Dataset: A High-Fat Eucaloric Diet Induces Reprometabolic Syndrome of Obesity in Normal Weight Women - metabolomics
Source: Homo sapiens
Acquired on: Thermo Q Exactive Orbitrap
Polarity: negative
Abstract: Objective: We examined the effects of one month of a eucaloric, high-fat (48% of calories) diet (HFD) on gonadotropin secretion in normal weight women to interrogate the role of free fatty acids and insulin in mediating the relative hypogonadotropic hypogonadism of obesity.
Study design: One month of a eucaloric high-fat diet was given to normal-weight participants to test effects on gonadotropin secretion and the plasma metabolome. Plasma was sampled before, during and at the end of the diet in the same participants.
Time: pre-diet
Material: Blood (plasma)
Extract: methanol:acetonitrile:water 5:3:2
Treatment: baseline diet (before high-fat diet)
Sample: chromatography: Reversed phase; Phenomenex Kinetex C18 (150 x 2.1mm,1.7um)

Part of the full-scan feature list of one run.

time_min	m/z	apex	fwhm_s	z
0.29	244.907	9.2e3	14	-
0.32	118.926	1.6e5	7	-
0.32	150.961	1.1e4	18	-
0.33	185.118	9.0e3	9	-
0.33	253.988	8.8e3	4	-
0.34	142.013	1.0e4	8	-
0.35	94.982	2.2e4	7	-
0.35	83.026	1.3e4	9	-
0.35	112.026	1.1e4	11	-
0.35	86.006	8.9e3	20	-
0.35	115.002	1.3e4	6	-
0.35	109.014	1.1e4	12	-
0.35	200.910	8.9e3	11	-
0.35	182.988	8.7e3	12	-
0.36	176.894	1.0e4	10	-
0.38	147.040	1.0e4	8	-
0.38	218.950	9.1e3	11	-
0.38	169.025	1.0e4	23	-
0.39	122.966	9.7e3	12	-
0.39	168.972	8.8e3	17	-
0.40	172.964	1.1e4	4	-
0.42	115.002	1.5e4	4	-
0.43	116.924	4.4e4	11	-
0.43	90.026	9.3e3	11	-
0.43	186.051	9.0e3	3	-
0.43	125.071	8.9e3	3	-
0.44	144.974	1.2e4	24	-
0.44	234.898	8.9e3	17	-
0.44	118.926	1.7e5	6	-
0.44	172.965	1.3e4	8	-
0.44	172.949	1.1e4	5	-
0.44	117.932	1.0e4	10	-
0.45	131.035	1.1e4	11	-
0.46	369.983	3.2e5	1	-
0.47	380.999	2.7e5	2	-
0.47	368.985	2.2e5	2	-
0.47	445.969	5.3e4	1	-
0.48	521.508	1.0e5	2	-
0.48	317.991	9.5e4	1	-
0.48	420.010	7.1e4	1	-
0.48	230.982	6.9e4	1	-
0.48	161.960	6.4e4	2	-
0.48	87.001	5.8e4	2	-
0.48	100.998	3.8e5	2	-
0.48	172.000	3.7e5	2	-
0.48	692.015	3.1e5	1	-
0.48	686.528	2.8e5	1	2
0.48	694.012	2.6e5	2	-
0.48	303.003	2.4e5	4	-
0.48	173.005	2.3e5	2	-
0.48	172.989	2.3e5	2	-
0.48	693.015	2.3e5	2	-
0.48	522.008	1.9e5	2	2
0.48	299.009	1.6e5	2	-
0.48	86.751	1.5e5	3	-
0.48	861.532	1.0e5	1	-
0.48	258.006	6.9e4	2	-
0.48	313.996	6.5e4	1	-
0.48	87.250	5.8e4	1	-
0.48	143.959	4.5e4	2	-
0.49	339.014	3.4e5	3	2
0.49	677.542	2.9e5	2	-
0.49	678.540	2.5e5	2	-
0.49	686.027	1.9e5	1	-
0.49	290.005	1.7e5	3	-
0.49	188.971	1.6e5	2	-
0.49	510.524	1.2e5	1	-
0.49	259.013	1.1e5	2	-
0.49	231.979	5.9e4	1	-
0.49	668.055	3.1e5	2	2
0.49	833.073	1.0e5	2	-
0.50	669.054	2.9e5	2	-
0.50	843.059	9.6e4	1	-
0.50	228.990	8.5e4	2	-
0.50	183.993	8.0e4	4	-
0.50	299.020	2.8e5	2	-
0.50	375.036	2.2e5	3	-
0.50	130.032	1.9e5	3	-
0.50	257.008	1.4e5	3	-
0.50	211.987	1.3e5	3	-
0.50	316.993	1.2e5	5	-
0.50	125.986	1.0e5	1	-
0.50	176.495	7.3e4	3	-
0.51	951.159	3.3e5	2	1
0.51	330.095	3.2e5	3	-
0.51	171.000	3.1e5	1	-
0.51	356.993	3.0e5	4	-
0.51	100.039	2.9e5	2	-
0.51	254.994	2.8e5	2	-
0.51	354.994	2.6e5	4	-
0.51	82.258	2.6e5	2	-
0.51	352.015	2.5e5	3	-
0.51	172.008	2.4e5	2	-
0.51	391.009	2.3e5	3	-
0.51	169.977	2.3e5	2	-
0.51	271.025	2.1e5	1	-
0.51	171.076	2.0e5	1	-
0.51	283.026	2.0e5	2	-
0.51	496.046	1.9e5	2	-
0.51	212.959	1.8e5	2	-
0.51	256.001	1.8e5	2	-
0.51	140.002	1.7e5	2	-
0.51	969.132	1.6e5	2	1
0.51	98.963	1.6e5	2	-
0.51	337.021	1.6e5	3	-
0.51	681.035	1.6e5	3	-
0.51	323.001	1.5e5	3	-
0.51	189.087	1.5e5	3	-
0.51	214.025	1.5e5	3	-
0.51	73.231	1.5e5	2	-
0.51	563.116	1.4e5	2	-
0.51	229.984	1.3e5	4	-
0.51	362.998	1.3e5	3	-
0.51	361.020	1.2e5	3	-
0.51	649.046	1.2e5	2	-
0.51	973.130	1.2e5	2	-
0.51	129.066	1.2e5	2	-
0.51	345.025	1.2e5	2	-
0.51	269.009	1.1e5	3	-
0.51	243.062	1.1e5	3	-
0.51	185.514	1.1e5	2	-
0.51	97.967	1.1e5	3	-
0.51	311.020	1.1e5	3	-
0.51	105.073	1.0e5	2	-
0.51	88.038	9.7e4	3	-
0.51	244.001	9.4e4	2	-
0.51	75.228	9.3e4	3	-
0.51	262.009	7.9e4	3	-
0.51	240.043	7.6e4	2	-
0.51	605.144	3.8e5	2	1
0.51	231.062	3.3e5	3	-
0.51	273.073	3.2e5	4	-
0.51	111.007	3.1e5	4	-
0.51	175.495	2.5e5	4	-
0.51	207.014	2.4e5	3	-
0.51	486.562	2.0e5	2	-
0.51	444.970	1.9e5	2	-
0.51	268.055	1.8e5	2	-
0.51	913.212	1.7e5	1	-
0.51	263.010	1.4e5	4	-
0.51	197.056	1.3e5	3	-
0.51	229.046	8.1e4	5	-
0.51	132.867	7.6e4	5	-
0.52	247.094	3.5e5	4	-
0.52	411.020	1.1e5	2	-
0.52	144.029	1.1e5	7	-
0.52	674.060	2.2e5	2	-
0.52	247.057	1.7e5	3	-
0.52	663.062	1.7e5	3	-
0.52	190.035	1.0e5	2	-
0.52	545.106	9.7e4	4	-
0.53	486.061	3.8e5	3	-
0.53	117.018	2.7e5	4	-
0.53	757.044	2.4e5	2	-
0.53	495.049	2.1e5	3	-
0.53	386.977	1.3e5	3	-
0.53	741.068	9.5e4	2	-
0.53	729.978	9.1e4	2	-
0.53	283.043	9.0e4	3	-
0.53	378.019	2.0e5	3	-
0.53	131.001	1.3e5	4	-
0.53	229.083	1.3e5	4	-
0.53	462.068	1.0e5	4	-
0.53	430.988	9.4e4	2	-
0.53	658.056	8.9e4	2	-
0.53	775.016	8.3e4	2	-
0.54	402.954	2.4e5	2	-
0.54	217.083	2.2e5	5	-
0.54	170.832	2.0e5	3	-
0.54	168.835	1.8e5	2	-
0.54	156.894	1.6e5	27	-
0.54	351.977	1.2e5	4	-
0.54	313.065	1.2e5	6	-
0.54	154.898	1.1e5	2	-
0.54	155.045	1.1e5	6	-
0.54	171.040	1.0e5	3	-
0.54	164.046	9.4e4	5	-
0.54	420.927	8.3e4	2	-
0.54	190.038	6.9e4	3	-
0.54	106.013	6.2e4	4	-
0.54	365.004	3.7e5	6	1
0.54	351.013	3.7e5	4	-
0.54	208.867	2.9e5	2	-
0.54	194.946	2.5e5	2	-
0.54	226.976	2.3e5	4	-
0.54	185.949	2.2e5	3	-
0.54	256.016	2.1e5	3	-
0.54	204.070	1.9e5	4	-
0.54	174.946	1.6e5	3	-
0.54	176.935	1.6e5	2	-
0.54	446.976	1.5e5	2	-
0.54	200.973	1.5e5	4	-
0.54	140.045	1.4e5	7	-
0.54	172.829	1.3e5	2	-
0.54	710.010	1.1e5	2	-
0.54	98.972	1.1e5	3	-
0.54	772.009	1.1e5	2	-
0.54	386.989	1.0e5	3	-
0.54	445.979	9.7e4	3	-
0.54	150.888	8.6e4	3	-
